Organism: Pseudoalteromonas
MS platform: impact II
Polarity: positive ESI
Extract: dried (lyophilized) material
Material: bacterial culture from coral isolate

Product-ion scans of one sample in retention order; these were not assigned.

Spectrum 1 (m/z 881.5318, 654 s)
MZ        Abundance
===================
271.2260  10.8
412.2462  12.4
448.3165  15.6
449.3208  5.6
519.3532  14.3
520.3557  5.8
863.5234  9.9
864.5219  5.2
881.5313  100.0

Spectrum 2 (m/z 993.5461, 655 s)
MZ        Abundance
===================
208.0600  4.4
246.0758  4.4
279.1740  3.2
311.2583  8.2
420.2165  9.4
438.2273  6.2
458.2339  3.8
475.2585  8.5
476.2503  4.2
493.2688  13.9
494.2745  4.5
511.2788  100.0
512.2822  29.9
513.2856  4.9

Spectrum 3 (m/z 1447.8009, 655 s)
MZ        Abundance
===================
247.0580  2.5
311.2578  100.0
312.2612  18.1
313.2649  1.9
391.2237  2.0
447.2505  14.7
448.2552  3.2
465.2607  15.8
466.2651  3.2
483.2711  19.3
484.2741  4.4
965.5333  21.8
966.5362  9.8
967.5444  2.5

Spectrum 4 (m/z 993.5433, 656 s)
MZ        Abundance
===================
208.0604  4.2
246.0756  4.9
279.1747  3.7
311.2579  7.1
420.2165  9.1
438.2278  6.0
458.2314  3.8
475.2587  9.0
476.2568  4.3
493.2698  14.0
494.2738  4.4
511.2793  100.0
512.2825  29.8
513.2868  4.6

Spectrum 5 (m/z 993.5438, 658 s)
MZ        Abundance
===================
208.0600  4.4
246.0760  4.9
279.1742  3.6
311.2583  7.3
402.2065  3.7
420.2162  9.4
438.2270  5.7
475.2592  8.9
476.2595  4.3
493.2688  14.9
494.2718  4.8
511.2796  100.0
512.2828  30.4
513.2858  4.5

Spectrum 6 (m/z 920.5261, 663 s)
MZ        Abundance
===================
216.0633  1.0
266.2480  1.4
297.2425  100.0
298.2459  17.5
299.2484  1.7
438.2614  47.5
439.2647  10.0
440.2679  1.1

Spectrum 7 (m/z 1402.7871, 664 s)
MZ        Abundance
===================
297.2425  100.0
298.2459  17.2
299.2484  2.0
420.2521  1.3
438.2614  43.9
439.2652  8.8
920.5245  26.1
921.5280  10.6
922.5312  2.9

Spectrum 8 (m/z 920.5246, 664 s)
MZ        Abundance
===================
216.0628  1.1
266.2473  1.3
297.2419  100.0
298.2453  18.6
299.2485  1.6
438.2605  50.2
439.2638  10.4
440.2663  1.2

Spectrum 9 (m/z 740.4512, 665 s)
MZ        Abundance
===================
81.0700   2.2
83.0856   3.5
109.1013  1.9
121.1015  3.7
123.1172  2.1
135.1170  2.9
205.1955  3.5
223.2063  3.3
266.2479  3.4
297.2429  100.0
298.2462  31.2
299.2490  3.0
438.2608  14.2
439.2637  2.9

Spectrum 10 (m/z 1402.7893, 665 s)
MZ        Abundance
===================
297.2421  100.0
298.2455  18.7
299.2486  1.8
420.2499  1.1
438.2609  45.1
439.2647  9.2
440.2665  1.2
920.5239  24.7
921.5267  10.5
922.5308  2.9

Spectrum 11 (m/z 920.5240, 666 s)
MZ        Abundance
===================
216.0629  1.0
223.2052  1.1
266.2477  1.7
297.2423  100.0
298.2453  21.6
299.2485  1.9
438.2607  47.3
439.2640  9.9
440.2671  1.2

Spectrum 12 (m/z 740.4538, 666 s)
MZ        Abundance
===================
83.0852   1.6
109.1007  1.4
121.1007  1.7
123.1166  1.2
135.1164  1.5
205.1949  1.5
223.2058  1.7
266.2478  1.9
297.2418  100.0
298.2455  16.8
299.2482  2.1
438.2606  38.1
439.2646  7.0

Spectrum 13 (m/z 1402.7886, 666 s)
MZ        Abundance
===================
297.2423  100.0
298.2458  17.4
299.2491  1.9
420.2519  1.2
438.2612  44.4
439.2648  9.1
440.2670  1.2
920.5245  26.0
921.5272  11.6
922.5299  3.2

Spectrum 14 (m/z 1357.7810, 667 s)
MZ        Abundance
===================
297.2421  100.0
298.2457  17.8
299.2484  1.9
420.2512  1.3
438.2608  37.9
439.2649  6.9
440.2668  1.2
875.5124  30.5
876.5164  12.6
877.5198  3.2
920.5247  1.0
1357.7753 2.2

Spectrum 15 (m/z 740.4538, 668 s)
MZ        Abundance
===================
83.0855   1.3
109.1008  1.1
121.1010  1.8
123.1170  1.3
135.1171  1.3
205.1955  1.7
223.2056  1.5
266.2478  1.6
297.2421  100.0
298.2457  16.3
299.2473  1.6
438.2603  38.9
439.2635  7.4
440.2664  1.1

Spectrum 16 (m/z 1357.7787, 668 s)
MZ        Abundance
===================
297.2421  100.0
298.2458  18.9
299.2480  1.8
420.2516  1.3
438.2608  39.7
439.2643  8.0
440.2682  1.1
875.5137  28.4
876.5179  11.6
877.5196  2.7
920.5262  1.2
1357.7775 2.0

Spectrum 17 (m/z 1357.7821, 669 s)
MZ        Abundance
===================
297.2422  100.0
298.2458  17.0
299.2494  1.6
420.2519  1.3
438.2615  35.1
439.2650  6.9
440.2670  1.1
875.5134  27.2
876.5165  11.1
877.5197  3.1
1357.7804 2.2

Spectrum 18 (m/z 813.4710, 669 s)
MZ        Abundance
===================
208.0601  8.0
229.1579  6.6
246.0758  10.5
271.1720  40.2
272.1754  6.3
297.2418  11.6
303.1984  76.7
304.2021  13.1
420.2164  9.8
438.2620  5.9
475.2608  6.2
493.2687  8.8
511.2790  100.0
512.2823  30.4

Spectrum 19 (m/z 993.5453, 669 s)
MZ        Abundance
===================
208.0604  4.6
229.1589  3.4
246.0756  4.2
311.2571  8.1
420.2162  9.0
438.2268  6.4
458.2357  2.9
475.2588  6.9
476.2565  3.9
493.2699  12.9
494.2717  3.9
511.2792  100.0
512.2825  28.6
513.2847  4.3

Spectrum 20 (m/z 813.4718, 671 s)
MZ        Abundance
===================
95.0851   5.0
164.0341  5.2
208.0620  7.6
229.1591  6.3
246.0760  10.8
271.1727  40.4
272.1753  5.6
279.1732  5.7
303.1987  80.5
304.2022  14.9
420.2163  10.6
493.2693  9.8
511.2797  100.0
512.2820  31.0

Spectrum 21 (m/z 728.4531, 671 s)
MZ        Abundance
===================
95.0864   1.2
109.1013  1.2
211.2054  2.0
229.2174  2.2
254.2480  1.4
285.2424  100.0
286.2461  16.7
287.2488  1.3
297.2417  2.0
303.1978  1.2
426.2603  32.7
427.2639  6.7

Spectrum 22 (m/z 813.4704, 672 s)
MZ        Abundance
===================
109.1004  5.3
208.0612  9.3
229.1583  5.1
246.0757  10.8
271.1729  40.7
272.1748  6.3
279.1743  6.0
303.1985  84.5
304.2015  13.2
420.2162  7.2
475.2591  6.7
493.2690  11.1
511.2791  100.0
512.2825  26.4

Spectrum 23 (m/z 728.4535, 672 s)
MZ        Abundance
===================
95.0858   1.9
109.1008  1.2
211.2060  2.2
229.2158  2.2
254.2479  1.6
285.2421  100.0
286.2455  15.5
287.2477  1.7
297.2434  1.9
303.1995  1.3
426.2609  35.3
427.2639  7.0
428.2660  1.1
438.2612  1.3

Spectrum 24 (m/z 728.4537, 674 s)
MZ        Abundance
===================
85.1015   1.5
95.0853   1.6
211.2054  3.2
229.2167  2.0
254.2498  2.1
285.2422  100.0
286.2455  15.8
297.2432  5.1
303.1987  1.8
426.2610  32.5
427.2656  5.8
438.2620  6.8

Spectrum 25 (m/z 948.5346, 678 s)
MZ        Abundance
===================
155.0099  2.6
216.0627  2.9
223.2052  1.9
266.2478  5.3
297.2419  63.5
298.2453  10.8
377.2086  2.4
420.2506  5.0
421.2529  1.3
438.2605  100.0
439.2638  20.2
440.2669  2.9
511.2789  4.2
948.5323  2.9

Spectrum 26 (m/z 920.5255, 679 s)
MZ        Abundance
===================
155.0105  3.0
198.0526  1.5
216.0624  3.3
223.2051  2.2
266.2478  4.5
285.2417  1.4
297.2418  63.3
298.2453  11.3
377.2088  2.0
420.2504  5.3
438.2605  100.0
439.2639  21.1
440.2673  2.5
920.5261  1.1

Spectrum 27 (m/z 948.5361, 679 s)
MZ        Abundance
===================
155.0105  2.4
216.0636  3.5
223.2058  1.8
266.2478  4.0
297.2419  64.3
298.2456  10.6
377.2099  2.7
420.2506  4.7
438.2605  100.0
439.2635  21.0
440.2671  2.4
493.2685  1.3
511.2800  4.0
948.5317  3.1

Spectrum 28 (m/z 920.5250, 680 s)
MZ        Abundance
===================
155.0100  2.5
198.0527  1.0
216.0632  3.6
223.2053  2.2
266.2478  3.9
297.2424  58.5
298.2462  11.1
299.2491  1.0
377.2084  2.0
420.2514  4.1
438.2610  100.0
439.2646  20.4
440.2666  2.4
920.5245  1.1

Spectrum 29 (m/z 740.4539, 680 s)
MZ        Abundance
===================
155.0099  4.0
216.0646  2.9
266.2477  5.0
297.2426  72.9
298.2469  17.3
420.2505  4.9
438.2618  100.0
439.2646  22.7

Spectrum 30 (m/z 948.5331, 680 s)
MZ        Abundance
===================
155.0103  2.4
216.0635  3.7
223.2060  2.1
266.2470  4.0
297.2423  60.0
298.2464  10.0
377.2094  2.3
420.2517  4.4
438.2610  100.0
439.2641  19.1
440.2673  2.7
493.2692  1.4
511.2794  3.6
948.5308  3.4

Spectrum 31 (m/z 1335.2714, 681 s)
MZ        Abundance
===================
285.2419  2.2
297.2424  11.0
420.2535  9.3
421.2543  2.0
426.2625  5.0
438.2612  100.0
439.2649  21.8
440.2678  4.8
875.5156  20.5
876.5155  8.2
895.5490  18.1
896.5514  9.8
1312.7693 7.0
1313.7765 4.1

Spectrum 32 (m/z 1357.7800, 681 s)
MZ        Abundance
===================
216.0632  1.2
297.2429  23.8
298.2464  4.3
377.2097  2.1
420.2513  17.9
421.2555  3.6
438.2621  100.0
439.2651  20.2
440.2688  2.9
875.5153  41.4
876.5184  16.7
877.5214  3.9
920.5239  1.3
1357.7841 2.5

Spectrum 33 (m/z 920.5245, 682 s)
MZ        Abundance
===================
155.0110  3.1
216.0639  3.9
223.2057  2.4
266.2482  4.7
285.2435  1.5
297.2427  66.0
298.2468  13.0
377.2106  2.2
420.2516  5.3
426.2611  1.5
438.2619  100.0
439.2655  22.5
440.2677  2.8
920.5253  1.4

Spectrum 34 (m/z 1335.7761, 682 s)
MZ        Abundance
===================
285.2427  2.8
297.2443  11.0
420.2519  9.9
426.2619  10.3
438.2626  100.0
439.2660  21.8
440.2672  4.5
863.5168  7.6
875.5162  21.5
876.5197  10.1
895.5494  10.6
896.5515  6.3
1312.7697 6.7
1313.7771 5.3

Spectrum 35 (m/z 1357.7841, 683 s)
MZ        Abundance
===================
297.2429  25.2
298.2467  4.2
377.2090  2.2
420.2513  17.4
421.2557  3.2
426.2630  4.0
438.2621  100.0
439.2656  19.5
440.2693  2.5
863.5173  4.2
875.5162  42.1
876.5193  17.3
877.5237  4.8
1357.7842 2.9

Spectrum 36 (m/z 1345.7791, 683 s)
MZ        Abundance
===================
285.2420  2.7
297.2430  27.2
298.2472  4.6
420.2520  16.7
421.2555  3.6
426.2622  6.8
438.2621  100.0
439.2660  20.9
440.2682  2.5
863.5144  7.1
864.5190  2.9
875.5153  41.9
876.5175  17.0
877.5206  4.1

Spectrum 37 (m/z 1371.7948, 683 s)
MZ        Abundance
===================
266.2488  1.2
297.2431  22.7
298.2462  4.4
377.2096  2.0
420.2520  17.0
421.2550  3.7
438.2620  100.0
439.2657  18.9
440.2674  2.2
875.5146  40.4
876.5183  16.7
877.5210  4.0
934.5421  1.3
1371.7931 2.8

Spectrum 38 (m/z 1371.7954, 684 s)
MZ        Abundance
===================
297.2422  22.3
298.2455  4.2
377.2081  2.2
420.2509  17.3
421.2540  3.5
426.2607  1.3
438.2612  100.0
439.2646  20.1
440.2676  2.6
875.5150  38.4
876.5182  15.9
877.5199  3.8
934.5407  1.3
1371.7977 2.9

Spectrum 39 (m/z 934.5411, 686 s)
MZ        Abundance
===================
155.0104  2.4
216.0629  3.4
223.2058  2.1
266.2478  4.6
285.2423  3.5
297.2423  62.2
298.2457  10.9
377.2090  2.4
420.2509  4.9
421.2533  1.2
426.2614  5.7
438.2610  100.0
439.2646  21.6
440.2671  2.2

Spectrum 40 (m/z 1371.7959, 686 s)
MZ        Abundance
===================
297.2419  24.4
298.2459  4.7
377.2077  2.6
420.2506  16.8
421.2541  3.5
426.2610  4.2
438.2613  100.0
439.2641  18.0
440.2668  2.3
863.5173  4.1
875.5139  44.6
876.5165  19.2
877.5202  4.1
1371.7948 3.2

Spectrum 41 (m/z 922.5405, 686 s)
MZ        Abundance
===================
155.0102  2.1
216.0635  3.6
254.2481  4.9
285.2420  69.1
286.2456  12.1
297.2418  5.6
365.2082  3.8
408.2505  6.4
426.2606  100.0
427.2638  20.7
428.2672  2.5
438.2602  8.3
439.2635  1.9
922.5361  1.5

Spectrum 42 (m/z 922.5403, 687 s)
MZ        Abundance
===================
155.0103  2.1
216.0631  3.6
254.2475  4.3
285.2421  62.5
286.2459  11.2
287.2490  1.1
297.2431  1.7
365.2077  3.5
408.2500  5.8
426.2611  100.0
427.2644  19.8
428.2672  2.3
438.2610  3.2
922.5389  1.4

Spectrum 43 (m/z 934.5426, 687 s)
MZ        Abundance
===================
155.0100  3.0
216.0630  4.5
223.2051  2.1
266.2478  4.4
285.2424  12.5
297.2421  65.0
298.2458  11.6
377.2090  2.3
420.2506  5.1
426.2606  19.3
427.2654  2.2
438.2608  100.0
439.2641  20.9
440.2668  2.9

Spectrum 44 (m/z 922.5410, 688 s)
MZ        Abundance
===================
155.0105  2.0
216.0634  3.2
254.2479  4.1
285.2424  61.1
286.2458  10.8
297.2426  1.0
365.2093  3.3
408.2514  5.9
409.2550  1.3
426.2612  100.0
427.2645  20.4
428.2677  2.6
438.2618  1.8
922.5403  1.5

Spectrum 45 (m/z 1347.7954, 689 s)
MZ        Abundance
===================
216.0637  1.5
285.2426  27.2
286.2461  4.8
365.2096  2.2
408.2517  18.7
409.2541  3.2
426.2615  100.0
427.2654  19.0
428.2678  2.9
851.5140  42.4
852.5175  17.3
853.5226  3.6
922.5397  2.3
1347.7924 3.3

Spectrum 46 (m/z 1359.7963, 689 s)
MZ        Abundance
===================
285.2423  26.9
286.2462  4.8
297.2430  22.3
408.2516  17.1
420.2517  17.0
426.2614  100.0
427.2647  16.6
438.2617  91.8
439.2650  17.7
851.5134  8.5
863.5128  76.8
864.5163  31.6
865.5214  7.4
1359.7954 5.7

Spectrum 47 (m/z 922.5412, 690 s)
MZ        Abundance
===================
155.0102  1.8
216.0630  3.1
254.2480  4.1
285.2424  59.6
286.2461  10.4
365.2086  3.2
408.2511  5.5
409.2549  1.1
426.2614  100.0
427.2648  19.5
428.2677  2.5
922.5394  1.2

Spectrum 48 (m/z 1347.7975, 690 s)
MZ        Abundance
===================
216.0628  1.2
285.2425  24.2
286.2460  4.1
365.2091  2.4
408.2514  18.2
409.2563  3.1
426.2616  100.0
427.2651  18.6
428.2678  2.6
851.5143  41.4
852.5180  16.2
853.5212  4.4
922.5418  1.8
1347.7943 3.5

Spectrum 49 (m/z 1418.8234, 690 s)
MZ        Abundance
===================
216.0644  1.6
254.2477  1.1
285.2427  26.1
286.2468  4.9
365.2099  2.0
408.2514  19.4
409.2559  4.0
426.2619  100.0
427.2655  19.5
428.2672  2.8
920.5391  1.6
922.5411  39.9
923.5437  18.2
924.5466  4.5

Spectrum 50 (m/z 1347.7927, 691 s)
MZ        Abundance
===================
216.0631  1.4
285.2427  23.6
286.2466  4.1
365.2097  1.8
408.2514  18.1
409.2554  3.4
426.2620  100.0
427.2654  18.5
428.2679  2.4
851.5156  40.4
852.5185  15.8
853.5242  3.6
922.5453  1.4
1347.7939 3.4

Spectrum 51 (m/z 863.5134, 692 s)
MZ        Abundance
===================
155.0103  5.9
216.0642  8.0
266.2480  5.7
285.2431  69.6
286.2462  15.7
297.2430  73.0
298.2460  12.8
408.2495  4.6
420.2507  4.8
426.2617  88.5
427.2646  14.3
438.2616  100.0
439.2665  17.8
863.5151  23.0

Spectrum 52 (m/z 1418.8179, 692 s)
MZ        Abundance
===================
216.0634  1.2
254.2481  1.4
285.2433  24.2
286.2462  3.7
365.2101  2.2
408.2514  18.2
409.2556  3.7
426.2621  100.0
427.2654  18.0
428.2681  2.3
920.5379  1.6
922.5413  37.5
923.5441  16.3
924.5469  4.1

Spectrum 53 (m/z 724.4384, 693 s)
MZ        Abundance
===================
155.0114  4.2
216.0638  3.3
254.2475  6.0
285.2422  91.8
286.2463  17.2
408.2494  7.9
426.2611  100.0
427.2643  18.6
428.2702  2.8

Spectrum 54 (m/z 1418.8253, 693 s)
MZ        Abundance
===================
216.0639  1.9
285.2426  26.4
286.2451  5.2
365.2083  2.6
408.2515  17.5
409.2550  3.5
426.2617  100.0
427.2659  18.2
428.2683  2.8
920.5385  2.0
921.5437  1.3
922.5405  38.7
923.5423  16.3
924.5475  4.3

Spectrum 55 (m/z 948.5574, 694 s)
MZ        Abundance
===================
280.2643  1.4
311.2579  100.0
312.2613  19.7
313.2646  1.9
452.2766  49.9
453.2800  11.6
454.2837  1.5

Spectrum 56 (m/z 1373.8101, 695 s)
MZ        Abundance
===================
285.2429  12.7
311.2583  100.0
312.2618  17.5
313.2635  2.3
408.2507  9.8
426.2618  51.5
427.2649  8.9
438.2617  2.6
452.2780  38.7
453.2806  7.6
877.5294  57.1
878.5330  21.9
879.5339  5.7
1373.8113 5.2

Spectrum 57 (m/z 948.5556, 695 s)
MZ        Abundance
===================
216.0633  1.2
280.2635  1.3
311.2580  100.0
312.2614  19.9
313.2645  1.8
452.2766  51.0
453.2795  11.7
454.2825  1.4

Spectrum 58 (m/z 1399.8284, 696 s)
MZ        Abundance
===================
216.0632  1.1
280.2631  1.0
311.2579  100.0
312.2614  19.3
313.2641  2.0
434.2655  1.1
452.2768  47.8
453.2802  10.2
454.2839  1.4
903.5455  31.7
904.5480  14.2
905.5516  3.6
1399.8251 3.4

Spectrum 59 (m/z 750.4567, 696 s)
MZ        Abundance
===================
237.2209  2.2
311.2582  100.0
312.2619  17.7
452.2763  36.7
453.2800  6.9

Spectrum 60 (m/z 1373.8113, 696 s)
MZ        Abundance
===================
285.2426  13.1
311.2581  100.0
312.2624  18.0
313.2653  3.0
408.2515  7.9
409.2546  1.7
426.2612  45.7
427.2645  7.3
452.2779  40.7
453.2809  7.1
877.5293  55.8
878.5343  22.4
879.5360  5.3
1373.8077 4.8

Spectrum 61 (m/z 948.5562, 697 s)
MZ        Abundance
===================
237.2206  1.0
280.2632  1.3
311.2577  100.0
312.2609  20.3
313.2639  1.9
452.2760  55.0
453.2793  12.2
454.2821  1.7
495.2846  1.1

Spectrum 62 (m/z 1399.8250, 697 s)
MZ        Abundance
===================
311.2574  100.0
312.2610  18.8
313.2639  1.9
434.2669  1.2
452.2762  47.5
453.2799  10.1
454.2821  1.5
903.5442  26.0
904.5467  12.1
905.5499  2.7
1399.8230 3.1

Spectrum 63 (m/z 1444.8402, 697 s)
MZ        Abundance
===================
216.0628  1.1
311.2575  100.0
312.2610  18.3
313.2650  2.0
434.2673  1.3
452.2762  49.4
453.2801  10.6
454.2830  1.6
495.2859  1.3
946.5536  5.0
947.5540  3.3
948.5538  24.8
949.5565  11.5
950.5601  3.4

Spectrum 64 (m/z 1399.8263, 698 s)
MZ        Abundance
===================
311.2578  100.0
312.2614  19.3
313.2643  1.8
434.2664  1.4
452.2770  47.1
453.2803  10.0
454.2825  1.4
903.5459  27.5
904.5494  12.1
905.5518  3.1
1399.8271 3.1

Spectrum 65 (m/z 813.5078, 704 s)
MZ        Abundance
===================
139.0875  4.4
165.0662  4.3
183.0767  6.0
229.1581  5.6
231.1739  3.8
265.1174  3.8
279.1729  3.8
301.2194  11.1
319.2300  10.3
477.2746  14.1
478.2765  3.9
495.2843  100.0
496.2874  28.7
497.2914  4.6

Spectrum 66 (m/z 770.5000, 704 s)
MZ        Abundance
===================
83.0862   1.0
121.1007  1.4
135.1170  1.1
219.2107  1.2
237.2220  2.1
280.2635  2.0
311.2579  100.0
312.2613  19.1
313.2655  1.4
452.2764  46.5
453.2794  10.4
454.2819  1.4

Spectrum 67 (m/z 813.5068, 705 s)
MZ        Abundance
===================
139.0867  4.7
165.0658  4.4
183.0768  6.8
229.1598  6.5
231.1752  4.6
265.1191  4.5
301.2198  11.7
319.2303  9.5
459.2652  4.1
477.2751  14.0
478.2791  4.3
495.2851  100.0
496.2886  29.1
497.2926  4.3

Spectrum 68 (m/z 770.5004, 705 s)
MZ        Abundance
===================
95.0861   1.1
216.0631  2.6
219.2106  1.1
237.2217  2.1
280.2633  2.4
311.2580  100.0
312.2615  17.3
313.2639  2.1
434.2683  1.9
452.2769  58.4
453.2799  11.8
454.2827  2.1

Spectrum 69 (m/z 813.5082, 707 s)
MZ        Abundance
===================
139.0867  5.1
165.0681  4.1
183.0763  6.2
229.1592  7.0
231.1742  4.0
301.2202  8.6
311.2589  3.8
319.2311  8.0
459.2657  3.7
477.2749  12.6
478.2788  4.6
495.2852  100.0
496.2895  30.2
497.2915  3.7

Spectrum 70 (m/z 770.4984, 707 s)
MZ        Abundance
===================
155.0097  3.4
216.0657  4.1
280.2637  4.9
311.2585  100.0
312.2626  14.9
434.2684  3.7
452.2772  87.1
453.2797  21.9

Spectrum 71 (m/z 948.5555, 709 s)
MZ        Abundance
===================
155.0101  2.1
216.0631  3.1
237.2219  1.7
280.2635  3.8
311.2579  62.6
312.2609  12.4
391.2244  2.1
434.2662  4.4
452.2765  100.0
453.2798  22.5
454.2823  3.3
477.2746  1.4
495.2850  5.3
496.2884  1.8

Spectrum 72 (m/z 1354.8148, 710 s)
MZ        Abundance
===================
216.0635  1.5
280.2634  1.5
311.2579  28.4
312.2614  5.0
391.2239  2.3
434.2665  14.9
435.2703  3.2
452.2767  100.0
453.2799  21.3
454.2835  3.0
903.5457  33.0
904.5491  13.6
905.5507  4.0
1354.8167 10.3

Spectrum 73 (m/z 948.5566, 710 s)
MZ        Abundance
===================
155.0099  2.0
216.0633  3.2
237.2211  1.8
280.2630  3.8
311.2576  56.2
312.2612  11.5
391.2245  2.2
434.2663  3.8
452.2763  100.0
453.2796  23.8
454.2832  3.2
477.2732  1.8
495.2847  6.4
496.2880  2.2

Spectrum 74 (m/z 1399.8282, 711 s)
MZ        Abundance
===================
311.2579  22.3
312.2614  4.1
391.2237  1.8
434.2662  15.5
435.2692  3.2
452.2768  100.0
453.2801  21.0
454.2832  3.5
903.5448  35.6
904.5480  16.2
905.5514  4.0
1399.8232 2.9

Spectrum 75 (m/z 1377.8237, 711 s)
MZ        Abundance
===================
311.2581  9.8
312.2623  1.9
434.2661  7.0
452.2770  100.0
453.2802  20.6
454.2822  4.5
903.5460  19.3
904.5495  9.6
905.5538  2.6
946.5534  1.6
948.5585  1.5
1354.8175 7.2
1355.8147 5.4
1356.8237 2.0

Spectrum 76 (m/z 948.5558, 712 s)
MZ        Abundance
===================
155.0103  1.8
216.0631  2.8
280.2641  3.6
311.2581  53.7
312.2619  11.3
391.2244  2.4
434.2671  4.0
452.2768  100.0
453.2801  23.3
454.2837  3.3
477.2748  1.9
495.2855  7.1
496.2880  2.1
946.5543  1.9

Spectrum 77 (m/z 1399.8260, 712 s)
MZ        Abundance
===================
216.0636  1.0
311.2578  20.9
312.2611  4.3
391.2244  1.9
434.2661  15.7
435.2694  3.5
452.2767  100.0
453.2804  21.5
454.2827  3.1
903.5443  37.4
904.5476  16.8
905.5505  3.9
948.5569  1.1
1399.8247 3.1

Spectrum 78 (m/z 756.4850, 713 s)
MZ        Abundance
===================
155.0108  3.0
173.0211  1.9
216.0626  2.9
237.2206  2.6
273.1867  2.3
280.2630  5.1
311.2577  69.5
312.2606  11.1
313.2635  1.4
434.2657  5.9
435.2708  1.4
452.2763  100.0
453.2803  21.0
454.2834  2.8

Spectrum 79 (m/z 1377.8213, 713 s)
MZ        Abundance
===================
311.2582  10.4
312.2608  2.4
434.2670  7.3
435.2716  1.8
452.2772  100.0
453.2804  21.3
454.2811  4.2
903.5459  19.6
904.5485  9.5
905.5554  2.5
948.5574  2.0
1354.8145 7.3
1355.8187 5.3
1356.8248 2.1

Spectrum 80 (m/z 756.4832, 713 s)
MZ        Abundance
===================
155.0098  2.9
216.0632  3.1
237.2208  2.4
273.1886  2.1
280.2632  4.7
305.2145  1.5
311.2583  67.5
312.2616  11.9
313.2643  1.2
434.2669  4.8
435.2695  1.2
452.2766  100.0
453.2802  20.8
454.2820  2.4

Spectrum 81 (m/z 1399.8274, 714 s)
MZ        Abundance
===================
216.0636  1.0
311.2580  21.8
312.2619  4.0
391.2244  1.6
434.2668  15.3
435.2707  3.4
452.2770  100.0
453.2807  21.8
454.2824  3.4
903.5452  37.5
904.5483  17.1
905.5507  4.5
948.5563  1.1
1399.8280 3.0

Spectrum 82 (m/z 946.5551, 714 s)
MZ        Abundance
===================
155.0100  2.2
216.0634  3.4
237.2211  1.9
280.2637  4.2
311.2580  59.4
312.2621  9.1
391.2258  2.1
434.2660  4.7
452.2766  100.0
453.2804  16.9
477.2737  2.3
495.2850  7.7
496.2884  2.6
946.5530  2.9

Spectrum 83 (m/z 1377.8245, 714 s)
MZ        Abundance
===================
311.2576  9.0
312.2613  1.4
434.2683  8.7
435.2700  2.0
452.2771  100.0
453.2806  22.5
454.2846  4.3
903.5444  17.6
904.5470  8.5
905.5532  2.1
948.5568  1.7
1354.8165 6.6
1355.8212 5.3
1356.8220 1.9

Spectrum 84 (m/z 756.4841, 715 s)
MZ        Abundance
===================
155.0101  3.2
216.0637  3.0
237.2209  2.3
273.1883  1.9
280.2629  5.1
305.2144  1.3
311.2579  69.6
312.2615  13.2
313.2649  1.2
391.2259  1.3
434.2665  6.1
452.2766  100.0
453.2800  20.4
454.2829  3.2

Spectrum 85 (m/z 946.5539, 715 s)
MZ        Abundance
===================
155.0102  2.4
216.0631  3.3
280.2634  4.0
311.2582  62.5
312.2619  9.5
391.2237  2.7
434.2673  4.9
452.2762  100.0
453.2798  16.5
454.2826  1.9
477.2760  2.2
495.2855  7.0
496.2883  2.6
946.5527  2.1

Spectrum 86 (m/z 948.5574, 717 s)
MZ        Abundance
===================
155.0102  2.9
216.0634  4.0
237.2214  1.8
280.2633  4.7
311.2579  61.5
312.2612  13.6
391.2244  2.1
434.2667  5.0
452.2762  100.0
453.2797  22.7
454.2833  3.1
495.2846  5.2
496.2887  1.9
946.5519  1.8

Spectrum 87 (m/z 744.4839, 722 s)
MZ        Abundance
===================
155.0111  4.2
198.0522  1.8
216.0627  3.2
268.2631  5.2
273.1897  2.7
299.2581  100.0
300.2618  19.1
305.2136  2.0
422.2669  6.5
440.2764  94.7
441.2798  18.9
442.2795  2.4

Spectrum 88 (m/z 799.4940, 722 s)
MZ        Abundance
===================
107.0486  5.9
139.0867  7.3
183.0764  8.5
229.1591  17.1
273.1888  45.9
274.1924  6.0
279.1743  6.1
305.2147  52.6
306.2164  6.5
459.2654  7.5
477.2743  23.9
478.2802  6.8
495.2846  100.0
496.2881  35.4

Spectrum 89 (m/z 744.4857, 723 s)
MZ        Abundance
===================
155.0104  3.2
216.0632  3.3
225.2215  1.5
268.2641  5.3
273.1877  2.6
299.2580  74.8
300.2616  14.0
305.2137  1.7
379.2242  2.2
422.2661  6.3
423.2710  1.4
440.2765  100.0
441.2802  21.0
442.2823  2.7

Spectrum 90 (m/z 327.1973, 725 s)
MZ        Abundance
===================
95.0853   1.6
325.2740  10.6
327.1967  100.0

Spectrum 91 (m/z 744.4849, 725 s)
MZ        Abundance
===================
155.0104  3.0
216.0630  2.7
225.2214  1.5
268.2637  5.3
273.1888  2.3
299.2583  70.0
300.2618  11.9
301.2656  1.4
305.2145  2.0
379.2253  2.3
422.2664  6.3
440.2768  100.0
441.2807  19.6
442.2814  2.5
